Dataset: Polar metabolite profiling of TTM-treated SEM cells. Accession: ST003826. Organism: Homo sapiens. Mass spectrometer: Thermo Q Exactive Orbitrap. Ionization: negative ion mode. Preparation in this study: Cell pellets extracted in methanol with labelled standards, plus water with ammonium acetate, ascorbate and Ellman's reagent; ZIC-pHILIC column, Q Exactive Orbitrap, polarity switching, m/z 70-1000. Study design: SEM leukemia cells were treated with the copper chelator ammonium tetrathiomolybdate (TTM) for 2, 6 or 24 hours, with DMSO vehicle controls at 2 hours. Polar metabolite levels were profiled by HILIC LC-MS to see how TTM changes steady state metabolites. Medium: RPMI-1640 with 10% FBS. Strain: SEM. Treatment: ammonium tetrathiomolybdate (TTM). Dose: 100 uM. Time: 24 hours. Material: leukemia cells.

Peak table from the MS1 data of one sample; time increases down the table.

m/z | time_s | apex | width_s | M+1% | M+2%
327.019 | 465 | 8.5e5 | 10 | - | -
391.068 | 465 | 7.0e5 | 21 | - | -
270.007 | 465 | 6.9e5 | 18 | - | -
409.079 | 465 | 6.8e5 | 14 | - | -
95.980 | 465 | 5.8e5 | 32 | - | -
359.079 | 465 | 5.8e5 | 12 | - | -
348.055 | 465 | 5.5e5 | 10 | - | -
153.019 | 465 | 4.7e5 | 26 | - | -
318.082 | 465 | 4.7e5 | 31 | - | -
170.009 | 465 | 4.6e5 | 17 | - | -
158.045 | 465 | 4.1e5 | 7 | - | -
145.050 | 465 | 3.8e5 | 10 | - | -
185.009 | 465 | 3.5e5 | 10 | - | -
334.083 | 465 | 3.5e5 | 9 | - | -
309.072 | 465 | 2.8e5 | 12 | - | -
135.024 | 466 | 2.1e6 | 10 | - | -
396.970 | 466 | 1.9e6 | 17 | - | -
363.073 | 466 | 1.5e6 | 8 | - | -
437.073 | 466 | 1.2e6 | 15 | - | -
349.058 | 466 | 9.9e5 | 15 | - | -
113.024 | 466 | 9.7e5 | 21 | - | -
389.073 | 466 | 8.8e5 | 22 | - | -
314.087 | 466 | 8.0e5 | 16 | - | -
302.051 | 466 | 6.2e5 | 17 | - | -
315.052 | 466 | 6.1e5 | 14 | - | -
218.066 | 466 | 5.5e5 | 18 | - | -
375.056 | 466 | 5.3e5 | 21 | - | -
165.019 | 466 | 5.2e5 | 33 | - | -
178.992 | 466 | 5.1e5 | 33 | - | -
82.030 | 466 | 4.8e5 | 30 | - | -
391.088 | 466 | 4.3e5 | 16 | - | -
300.072 | 466 | 4.3e5 | 21 | - | -
124.988 | 466 | 3.7e5 | 13 | - | -
110.024 | 467 | 1.2e6 | 31 | - | -
404.986 | 467 | 7.7e5 | 14 | - | -
183.029 | 467 | 6.9e5 | 21 | - | -
363.037 | 467 | 6.8e5 | 14 | - | -
160.025 | 467 | 5.6e5 | 23 | - | -
239.003 | 467 | 4.7e5 | 12 | - | -
135.038 | 467 | 4.6e5 | 6 | - | -
356.083 | 467 | 4.2e5 | 9 | - | -
106.025 | 467 | 3.9e5 | 9 | - | -
401.039 | 467 | 3.9e5 | 10 | - | -
270.061 | 467 | 3.8e5 | 29 | - | -
166.998 | 467 | 3.6e5 | 26 | - | -
302.087 | 467 | 3.2e5 | 24 | - | -
405.066 | 467 | 3.2e5 | 9 | - | -
193.007 | 467 | 3.1e5 | 9 | - | -
135.020 | 467 | 3.1e5 | 8 | - | -
176.056 | 467 | 3.1e5 | 20 | - | -
185.968 | 468 | 9.0e5 | 17 | - | -
363.056 | 468 | 8.2e5 | 17 | - | -
126.019 | 468 | 5.4e5 | 25 | - | -
129.092 | 468 | 5.3e5 | 23 | - | -
87.045 | 468 | 4.8e5 | 35 | - | -
479.084 | 468 | 4.2e5 | 16 | - | -
263.077 | 468 | 3.4e5 | 17 | - | -
102.019 | 468 | 3.4e5 | 28 | - | -
252.050 | 468 | 2.9e5 | 13 | - | -
362.053 | 470 | 1.3e6 | 10 | - | -
376.049 | 470 | 1.1e6 | 9 | - | -
364.069 | 470 | 8.1e5 | 24 | - | -
245.077 | 470 | 6.7e5 | 18 | - | -
435.058 | 470 | 6.1e5 | 10 | - | -
138.968 | 470 | 5.6e5 | 14 | - | -
395.062 | 470 | 5.2e5 | 10 | - | -
123.008 | 470 | 4.6e5 | 24 | - | -
389.053 | 470 | 3.9e5 | 25 | - | -
393.083 | 471 | 1.4e6 | 10 | - | -
379.069 | 471 | 1.3e6 | 15 | - | -
333.027 | 471 | 1.2e6 | 12 | - | -
465.068 | 471 | 1.2e6 | 9 | - | -
312.000 | 471 | 1.1e6 | 15 | - | -
325.041 | 471 | 8.2e5 | 9 | - | -
386.093 | 471 | 7.9e5 | 10 | - | -
432.106 | 471 | 5.9e5 | 5 | - | -
303.035 | 471 | 5.8e5 | 30 | - | -
243.061 | 471 | 5.5e5 | 23 | - | -
378.048 | 471 | 5.0e5 | 9 | - | -
189.051 | 472 | 1.3e6 | 44 | - | -
173.026 | 472 | 4.3e5 | 9 | - | -
248.077 | 472 | 3.7e5 | 9 | - | -
233.047 | 473 | 3.1e6 | 50 | - | -
315.063 | 473 | 1.8e6 | 8 | - | -
76.970 | 473 | 8.5e5 | 35 | - | -
388.984 | 473 | 8.0e5 | 13 | - | -
399.023 | 473 | 7.7e5 | 16 | - | -
91.022 | 473 | 6.4e5 | 30 | - | -
236.077 | 473 | 6.2e5 | 26 | - | -
421.079 | 473 | 5.5e5 | 17 | - | -
244.045 | 473 | 5.4e5 | 28 | - | -
257.030 | 473 | 4.1e5 | 22 | - | -
161.026 | 473 | 3.9e5 | 12 | - | -
212.056 | 473 | 3.4e5 | 21 | - | -
345.074 | 474 | 2.6e6 | 13 | 26 | -
372.073 | 474 | 1.2e6 | 8 | - | -
170.052 | 474 | 6.8e5 | 9 | - | -
387.066 | 474 | 6.7e5 | 9 | - | -
290.056 | 474 | 5.6e5 | 6 | - | -
314.067 | 474 | 4.1e5 | 8 | - | -
164.038 | 474 | 3.8e5 | 6 | - | -
163.016 | 475 | 3.2e6 | 15 | - | -
291.052 | 475 | 2.3e6 | 10 | - | -
446.990 | 475 | 2.1e6 | 8 | - | -
353.053 | 475 | 1.1e6 | 8 | - | -
245.030 | 475 | 9.3e5 | 28 | - | -
407.083 | 475 | 4.0e5 | 29 | - | -
217.016 | 475 | 3.6e5 | 13 | - | -
403.110 | 477 | 1.6e6 | 5 | - | -
375.085 | 477 | 1.6e6 | 7 | - | -
292.074 | 477 | 5.2e5 | 28 | - | -
96.977 | 477 | 4.7e5 | 31 | - | -
183.041 | 477 | 4.6e5 | 8 | - | -
295.047 | 477 | 3.7e5 | 6 | - | -
109.040 | 478 | 2.4e6 | 10 | - | -
157.062 | 478 | 1.7e6 | 14 | - | -
247.026 | 478 | 1.0e6 | 13 | - | -
121.040 | 478 | 6.2e5 | 8 | - | -
418.995 | 479 | 2.1e6 | 20 | - | -
457.028 | 479 | 2.0e6 | 5 | - | -
259.984 | 479 | 1.8e6 | 5 | - | -
515.033 | 479 | 1.1e6 | 6 | - | -
351.002 | 479 | 6.3e5 | 7 | - | -
84.009 | 479 | 5.9e5 | 29 | - | -
487.038 | 480 | 3.1e6 | 8 | - | -
353.018 | 480 | 2.1e6 | 8 | - | -
429.034 | 480 | 1.8e6 | 5 | - | -
265.001 | 480 | 1.3e6 | 7 | - | -
337.088 | 481 | 2.1e6 | 13 | - | -
162.969 | 481 | 9.8e5 | 7 | - | -
321.044 | 482 | 2.6e6 | 24 | - | -
461.059 | 483 | 2.8e6 | 10 | - | -
489.054 | 483 | 2.0e6 | 7 | - | -
262.061 | 483 | 1.9e6 | 9 | - | -
91.731 | 483 | 9.5e5 | 21 | - | -
204.014 | 483 | 8.4e5 | 9 | - | -
87.008 | 485 | 2.6e6 | 44 | - | -
401.039 | 485 | 1.8e6 | 13 | - | -
316.990 | 486 | 3.6e6 | 13 | - | -
351.054 | 486 | 1.9e6 | 15 | - | -
105.008 | 486 | 1.6e6 | 14 | - | -
71.014 | 487 | 3.4e6 | 14 | - | -
320.997 | 487 | 2.0e6 | 18 | - | -
266.030 | 488 | 1.3e6 | 15 | - | -
309.023 | 488 | 1.1e6 | 8 | - | -
346.117 | 488 | 9.0e5 | 8 | - | -
103.006 | 489 | 1.6e6 | 8 | - | -
350.975 | 490 | 3.0e6 | 5 | - | -
152.988 | 491 | 3.1e6 | 7 | - | -
169.991 | 491 | 2.4e6 | 8 | - | -
259.984 | 491 | 1.7e6 | 8 | - | -
275.012 | 491 | 1.2e6 | 26 | - | -
135.052 | 491 | 1.2e6 | 16 | - | -
593.958 | 491 | 9.2e5 | 9 | - | -
118.014 | 493 | 2.3e6 | 11 | - | -
72.993 | 493 | 1.2e6 | 7 | - | -
135.073 | 494 | 2.4e6 | 20 | - | -
244.046 | 494 | 2.2e6 | 23 | - | -
318.083 | 494 | 1.2e6 | 18 | - | -
287.040 | 495 | 1.4e6 | 13 | - | -
345.074 | 495 | 7.1e5 | 17 | - | -
168.984 | 495 | 6.1e5 | 6 | - | -
145.014 | 496 | 2.1e6 | 33 | - | -
309.053 | 496 | 1.5e6 | 10 | - | -
262.056 | 496 | 1.0e6 | 16 | - | -
202.035 | 497 | 1.6e6 | 34 | - | -
331.067 | 497 | 1.3e6 | 10 | - | -
307.065 | 498 | 2.4e6 | 21 | - | -
134.988 | 498 | 1.6e6 | 10 | - | -
189.051 | 498 | 1.6e6 | 21 | - | -
152.996 | 498 | 1.2e6 | 14 | - | -
161.026 | 498 | 1.1e6 | 25 | - | -
288.072 | 498 | 6.1e5 | 12 | - | -
305.032 | 499 | 2.5e6 | 12 | - | -
183.006 | 499 | 1.8e6 | 15 | - | -
364.040 | 499 | 1.6e6 | 9 | - | -
393.078 | 499 | 1.4e6 | 13 | - | -
112.985 | 499 | 1.4e6 | 24 | - | -
405.028 | 499 | 1.3e6 | 10 | - | -
139.040 | 499 | 1.3e6 | 9 | - | -
385.062 | 499 | 1.1e6 | 8 | - | -
493.063 | 499 | 6.6e5 | 14 | - | -
320.070 | 501 | 9.2e5 | 22 | - | -
485.077 | 501 | 8.8e5 | 14 | - | -
173.045 | 501 | 3.8e5 | 13 | - | -
304.035 | 502 | 6.1e5 | 10 | - | -
279.040 | 503 | 2.9e6 | 10 | - | -
132.868 | 503 | 2.7e6 | 9 | - | -
362.041 | 503 | 2.4e6 | 17 | - | -
217.082 | 503 | 2.2e6 | 14 | - | -
369.013 | 503 | 2.1e6 | 15 | - | -
351.002 | 503 | 2.0e6 | 13 | - | -
201.801 | 503 | 2.0e6 | 10 | - | -
212.056 | 503 | 1.9e6 | 18 | - | -
390.036 | 503 | 1.7e6 | 10 | - | -
236.077 | 503 | 1.7e6 | 26 | - | -
219.031 | 503 | 1.7e6 | 13 | - | -
192.988 | 503 | 1.3e6 | 18 | - | -
276.987 | 503 | 1.3e6 | 16 | - | -
134.865 | 503 | 1.2e6 | 15 | - | -
205.035 | 503 | 1.2e6 | 17 | - | -
136.862 | 503 | 7.9e5 | 17 | - | -
251.046 | 503 | 7.0e5 | 14 | - | -
276.040 | 503 | 6.0e5 | 12 | - | -
124.988 | 503 | 5.5e5 | 16 | - | -
210.040 | 504 | 9.0e5 | 20 | - | -
407.063 | 504 | 7.4e5 | 21 | - | -
170.045 | 505 | 1.2e6 | 15 | - | -
136.891 | 505 | 6.9e5 | 18 | - | -
218.067 | 505 | 5.4e5 | 16 | - | -
345.046 | 505 | 3.3e5 | 9 | - | -
546.956 | 506 | 2.3e6 | 17 | 30 | -
134.895 | 506 | 2.2e6 | 17 | - | -
356.083 | 506 | 6.8e5 | 10 | - | -
194.996 | 506 | 6.1e5 | 8 | - | -
83.014 | 506 | 5.4e5 | 14 | - | -
229.958 | 506 | 4.3e5 | 10 | - | -
220.046 | 508 | 2.9e6 | 17 | - | -
239.003 | 508 | 1.0e6 | 18 | - | -
213.040 | 508 | 8.4e5 | 32 | - | -
215.032 | 508 | 7.9e5 | 18 | - | -
390.104 | 508 | 7.3e5 | 22 | - | -
168.983 | 508 | 6.8e5 | 12 | - | -
438.077 | 508 | 5.7e5 | 12 | - | -
303.072 | 508 | 4.6e5 | 8 | - | -
337.076 | 508 | 4.5e5 | 10 | - | -
264.072 | 509 | 2.2e6 | 21 | 15 | -
423.077 | 509 | 7.6e5 | 10 | - | -
248.077 | 509 | 7.5e5 | 28 | - | -
171.139 | 509 | 5.7e5 | 132 | - | -
365.072 | 509 | 5.7e5 | 15 | - | -
202.043 | 509 | 5.3e5 | 13 | - | -
143.071 | 509 | 4.4e5 | 78 | - | -
258.073 | 509 | 4.3e5 | 5 | - | -
357.030 | 509 | 3.5e5 | 15 | - | -
323.079 | 509 | 3.4e5 | 7 | - | -
257.981 | 510 | 3.0e6 | 10 | - | -
160.025 | 510 | 1.3e6 | 21 | - | -
379.069 | 510 | 1.2e6 | 21 | - | -
279.072 | 510 | 7.3e5 | 21 | - | -
375.073 | 510 | 7.0e5 | 9 | - | -
138.986 | 511 | 7.2e5 | 6 | - | -
216.051 | 511 | 6.5e5 | 12 | - | -
146.046 | 511 | 5.5e5 | 14 | - | -
346.117 | 511 | 4.4e5 | 10 | - | -
124.040 | 511 | 3.9e5 | 7 | - | -
437.074 | 512 | 2.7e6 | 24 | - | -
351.073 | 512 | 1.8e6 | 10 | - | -
232.054 | 512 | 1.4e6 | 16 | - | -
206.066 | 512 | 1.2e6 | 28 | - | -
371.082 | 512 | 6.8e5 | 5 | - | -
364.068 | 512 | 6.4e5 | 13 | - | -
465.068 | 512 | 6.3e5 | 13 | - | -
221.066 | 512 | 6.2e5 | 22 | - | -
563.046 | 512 | 5.4e5 | 16 | - | -
141.019 | 512 | 5.2e5 | 7 | - | -
228.051 | 512 | 4.1e5 | 7 | - | -
230.066 | 512 | 4.0e5 | 12 | - | -
232.065 | 512 | 3.7e5 | 8 | - | -
381.084 | 513 | 3.0e6 | 10 | - | -
429.088 | 513 | 1.1e6 | 17 | - | -
396.970 | 513 | 1.1e6 | 10 | - | -
100.040 | 513 | 8.1e5 | 61 | - | -
188.056 | 513 | 7.9e5 | 14 | - | -
393.000 | 513 | 6.1e5 | 18 | - | -
394.080 | 513 | 5.0e5 | 22 | - | -
258.061 | 513 | 4.7e5 | 10 | - | -
176.056 | 513 | 4.4e5 | 14 | - | -
139.984 | 513 | 4.2e5 | 9 | - | -
195.029 | 513 | 4.2e5 | 7 | - | -
181.014 | 513 | 3.9e5 | 9 | - | -
163.061 | 513 | 3.8e5 | 6 | - | -
131.035 | 514 | 1.4e6 | 14 | - | -
238.064 | 514 | 1.0e6 | 29 | - | -
118.051 | 514 | 7.9e5 | 18 | - | -
171.066 | 514 | 4.7e5 | 8 | - | -
224.019 | 514 | 4.2e5 | 10 | - | -
203.056 | 514 | 3.8e5 | 7 | - | -
251.077 | 514 | 3.1e5 | 10 | - | -
335.079 | 514 | 2.7e5 | 9 | - | -
373.014 | 516 | 2.0e6 | 22 | - | -
439.147 | 516 | 1.2e6 | 17 | - | -
391.088 | 516 | 6.3e5 | 31 | - | -
123.061 | 516 | 5.4e5 | 17 | - | -
181.991 | 516 | 4.8e5 | 17 | - | -
353.053 | 516 | 4.4e5 | 6 | - | -
103.040 | 516 | 2.9e5 | 9 | - | -
231.062 | 517 | 3.0e6 | 15 | - | -
327.029 | 517 | 1.3e6 | 17 | - | -
293.068 | 517 | 8.5e5 | 20 | - | -
285.072 | 517 | 3.7e5 | 9 | - | -
130.051 | 518 | 1.7e6 | 14 | - | -
318.096 | 518 | 1.4e6 | 17 | - | -
292.072 | 518 | 8.2e5 | 14 | - | -
256.095 | 518 | 6.7e5 | 18 | - | -
171.102 | 518 | 5.8e5 | 26 | - | -
397.109 | 518 | 4.7e5 | 10 | - | -
407.083 | 518 | 3.7e5 | 7 | - | -
422.143 | 519 | 1.8e6 | 9 | - | -
252.033 | 519 | 1.7e6 | 23 | - | -
155.000 | 519 | 1.0e6 | 25 | - | -
197.021 | 519 | 6.4e5 | 14 | - | -
312.071 | 519 | 5.4e5 | 28 | - | -
242.079 | 519 | 5.3e5 | 11 | - | -
82.030 | 519 | 5.1e5 | 21 | - | -
406.099 | 519 | 4.4e5 | 73 | - | -
367.099 | 519 | 4.2e5 | 10 | - | -
290.087 | 519 | 3.8e5 | 13 | - | -
91.731 | 519 | 2.7e5 | 18 | - | -
171.006 | 520 | 1.6e6 | 15 | - | -
220.082 | 520 | 1.0e6 | 17 | - | -
519.100 | 520 | 3.8e5 | 20 | - | -
374.017 | 520 | 3.8e5 | 11 | - | -
88.988 | 520 | 3.2e5 | 16 | - | -
357.067 | 521 | 3.5e6 | 13 | - | -
223.045 | 521 | 3.1e6 | 31 | - | -
280.028 | 521 | 2.8e6 | 21 | 28 | -
431.104 | 521 | 1.3e6 | 13 | - | -
246.061 | 521 | 1.1e6 | 14 | - | -
213.981 | 521 | 9.4e5 | 121 | - | -
84.770 | 521 | 7.2e5 | 14 | - | -
222.999 | 521 | 7.0e5 | 16 | - | -
369.044 | 521 | 6.9e5 | 15 | - | -
321.093 | 521 | 6.8e5 | 12 | - | -
421.062 | 521 | 6.7e5 | 35 | - | -
401.093 | 521 | 5.8e5 | 31 | - | -
228.051 | 521 | 4.3e5 | 7 | - | -
110.991 | 521 | 3.4e5 | 9 | - | -
451.021 | 522 | 2.0e6 | 14 | - | -
311.911 | 522 | 1.8e6 | 12 | - | -
99.008 | 522 | 1.8e6 | 30 | - | -
397.079 | 522 | 1.1e6 | 22 | - | -
143.107 | 522 | 1.0e6 | 108 | - | -
366.072 | 522 | 9.4e5 | 23 | - | -
229.958 | 522 | 8.2e5 | 10 | - | -
255.992 | 522 | 8.1e5 | 6 | - | -
298.039 | 522 | 4.9e5 | 12 | - | -
74.025 | 522 | 4.4e5 | 17 | - | -
703.099 | 522 | 4.1e5 | 23 | - | -
136.863 | 522 | 4.1e5 | 18 | - | -
165.096 | 524 | 1.4e6 | 17 | - | -
187.022 | 524 | 1.2e6 | 16 | - | -
108.045 | 524 | 8.8e5 | 16 | - | -
403.109 | 524 | 5.7e5 | 22 | - | -
165.051 | 525 | 1.8e6 | 14 | - | -
164.982 | 525 | 1.3e6 | 9 | - | -
249.025 | 525 | 1.1e6 | 13 | - | -
123.008 | 525 | 6.8e5 | 17 | - | -
166.014 | 525 | 6.3e5 | 22 | - | -
367.068 | 526 | 3.4e6 | 21 | - | -
168.012 | 526 | 1.5e6 | 13 | - | -
253.056 | 526 | 1.3e6 | 37 | - | -
333.067 | 526 | 1.1e6 | 48 | - | -
172.025 | 526 | 1.0e6 | 21 | - | -
310.918 | 526 | 9.7e5 | 8 | - | -
218.924 | 526 | 4.9e5 | 17 | - | -
201.981 | 526 | 4.6e5 | 73 | - | -
426.953 | 526 | 3.9e5 | 20 | - | -
86.025 | 526 | 2.9e5 | 8 | - | -
135.025 | 527 | 1.0e6 | 18 | - | -
376.128 | 527 | 5.7e5 | 17 | - | -
335.078 | 527 | 4.2e5 | 13 | - | -
92.047 | 527 | 3.6e5 | 13 | - | -
387.057 | 527 | 3.4e5 | 7 | - | -
88.040 | 528 | 1.2e6 | 14 | - | -
268.017 | 528 | 5.2e5 | 14 | - | -
266.059 | 528 | 3.0e5 | 16 | - | -
259.984 | 529 | 3.0e6 | 6 | - | -
334.046 | 529 | 2.7e6 | 5 | - | -
308.051 | 529 | 2.5e6 | 9 | - | -
397.963 | 529 | 2.4e6 | 6 | - | -
272.088 | 529 | 2.1e6 | 65 | - | -
421.010 | 529 | 1.7e6 | 18 | - | -
191.036 | 529 | 1.5e6 | 16 | - | -
276.987 | 529 | 1.3e6 | 9 | - | -
192.051 | 529 | 1.1e6 | 12 | - | -
409.079 | 529 | 1.0e6 | 29 | - | -
260.992 | 529 | 9.7e5 | 10 | - | -
239.019 | 529 | 6.5e5 | 24 | - | -
245.077 | 529 | 5.2e5 | 12 | - | -
122.991 | 529 | 4.6e5 | 13 | - | -
452.022 | 529 | 4.3e5 | 6 | - | -
396.083 | 529 | 3.6e5 | 12 | - | -
394.068 | 529 | 3.0e5 | 12 | - | -
135.945 | 529 | 2.9e5 | 25 | - | -
221.030 | 531 | 2.1e6 | 17 | - | -
373.098 | 531 | 6.8e5 | 29 | - | -
192.030 | 531 | 2.7e5 | 15 | - | -
367.057 | 531 | 2.5e5 | 15 | - | -
291.035 | 532 | 2.7e6 | 21 | - | -
411.094 | 532 | 2.1e6 | 28 | - | -
269.013 | 532 | 1.1e6 | 36 | - | -
267.071 | 532 | 9.1e5 | 37 | - | -
171.041 | 532 | 8.3e5 | 16 | - | -
395.063 | 532 | 8.2e5 | 15 | - | -
339.035 | 532 | 3.5e5 | 21 | - | -
368.088 | 532 | 3.3e5 | 16 | - | -
179.056 | 532 | 2.4e5 | 9 | - | -
169.007 | 532 | 2.3e5 | 9 | - | -
296.041 | 533 | 6.0e5 | 16 | - | -
